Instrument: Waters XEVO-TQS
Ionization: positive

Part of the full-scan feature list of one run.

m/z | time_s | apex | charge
699.524 | 372 | 1.3e8 | -
745.160 | 372 | 1.3e8 | -
656.641 | 372 | 1.3e8 | -
656.705 | 372 | 1.2e8 | -
469.170 | 372 | 1.2e8 | -
701.188 | 372 | 1.2e8 | -
469.106 | 372 | 1.2e8 | -
656.769 | 372 | 1.2e8 | -
656.577 | 372 | 1.2e8 | -
656.897 | 372 | 1.2e8 | -
831.567 | 372 | 1.2e8 | -
656.833 | 372 | 1.2e8 | -
469.362 | 372 | 1.2e8 | -
491.059 | 372 | 1.2e8 | -
656.961 | 372 | 1.2e8 | -
469.042 | 372 | 1.1e8 | -
657.089 | 372 | 1.1e8 | -
657.153 | 372 | 1.1e8 | -
701.252 | 372 | 1.1e8 | -
447.024 | 372 | 1.1e8 | -
789.387 | 372 | 1.1e8 | -
447.152 | 372 | 1.0e8 | -
447.280 | 372 | 1.0e8 | -
789.451 | 372 | 1.0e8 | -
447.088 | 372 | 9.9e7 | -
657.217 | 372 | 9.9e7 | -
701.316 | 372 | 9.6e7 | -
446.896 | 372 | 8.8e7 | -
789.643 | 372 | 8.1e7 | -
789.515 | 372 | 7.4e7 | -
789.835 | 372 | 7.2e7 | -
789.899 | 372 | 7.0e7 | -
789.771 | 372 | 6.9e7 | -
789.963 | 372 | 6.7e7 | -
790.091 | 372 | 6.5e7 | -
745.864 | 372 | 6.4e7 | -
790.027 | 372 | 6.3e7 | -
833.999 | 372 | 5.7e7 | -
746.120 | 372 | 5.1e7 | -
745.928 | 372 | 5.1e7 | -
746.248 | 372 | 4.9e7 | -
746.056 | 372 | 4.6e7 | -
759.625 | 378 | 1.3e8 | -
760.457 | 378 | 1.3e8 | -
671.618 | 378 | 1.3e8 | -
715.653 | 378 | 1.3e8 | -
628.158 | 378 | 1.3e8 | -
803.980 | 378 | 1.3e8 | -
627.902 | 378 | 1.3e8 | -
716.357 | 378 | 1.3e8 | -
628.222 | 378 | 1.3e8 | -
804.044 | 378 | 1.3e8 | -
627.774 | 378 | 1.3e8 | -
804.172 | 378 | 1.3e8 | -
804.108 | 378 | 1.3e8 | -
803.916 | 378 | 1.3e8 | -
627.710 | 378 | 1.3e8 | -
804.236 | 378 | 1.3e8 | -
760.521 | 378 | 1.3e8 | -
672.322 | 378 | 1.3e8 | -
803.788 | 378 | 1.3e8 | -
672.386 | 378 | 1.3e8 | -
760.649 | 378 | 1.3e8 | -
803.852 | 378 | 1.3e8 | -
760.841 | 378 | 1.2e8 | -
716.421 | 378 | 1.2e8 | -
760.713 | 378 | 1.2e8 | -
760.905 | 378 | 1.2e8 | -
628.286 | 378 | 1.2e8 | -
760.777 | 378 | 1.2e8 | -
804.300 | 378 | 1.2e8 | -
627.646 | 378 | 1.2e8 | -
761.033 | 378 | 1.2e8 | -
716.485 | 378 | 1.2e8 | -
761.097 | 378 | 1.2e8 | -
628.350 | 378 | 1.2e8 | -
716.869 | 378 | 1.2e8 | -
584.059 | 378 | 1.1e8 | -
761.161 | 378 | 1.1e8 | -
760.969 | 378 | 1.1e8 | -
716.549 | 378 | 1.1e8 | -
803.724 | 378 | 1.1e8 | -
715.589 | 378 | 1.1e8 | -
716.933 | 378 | 1.1e8 | -
848.144 | 378 | 1.1e8 | -
716.997 | 378 | 1.1e8 | -
716.805 | 378 | 1.1e8 | -
759.561 | 378 | 1.1e8 | -
717.125 | 378 | 1.1e8 | -
848.016 | 378 | 1.1e8 | -
760.585 | 378 | 1.1e8 | -
716.741 | 378 | 1.1e8 | -
847.952 | 378 | 1.1e8 | -
671.554 | 378 | 1.1e8 | -
583.867 | 378 | 1.1e8 | -
672.514 | 378 | 1.1e8 | -
847.824 | 378 | 1.1e8 | -
847.888 | 378 | 1.1e8 | -
672.450 | 378 | 1.1e8 | -
584.123 | 378 | 1.1e8 | -
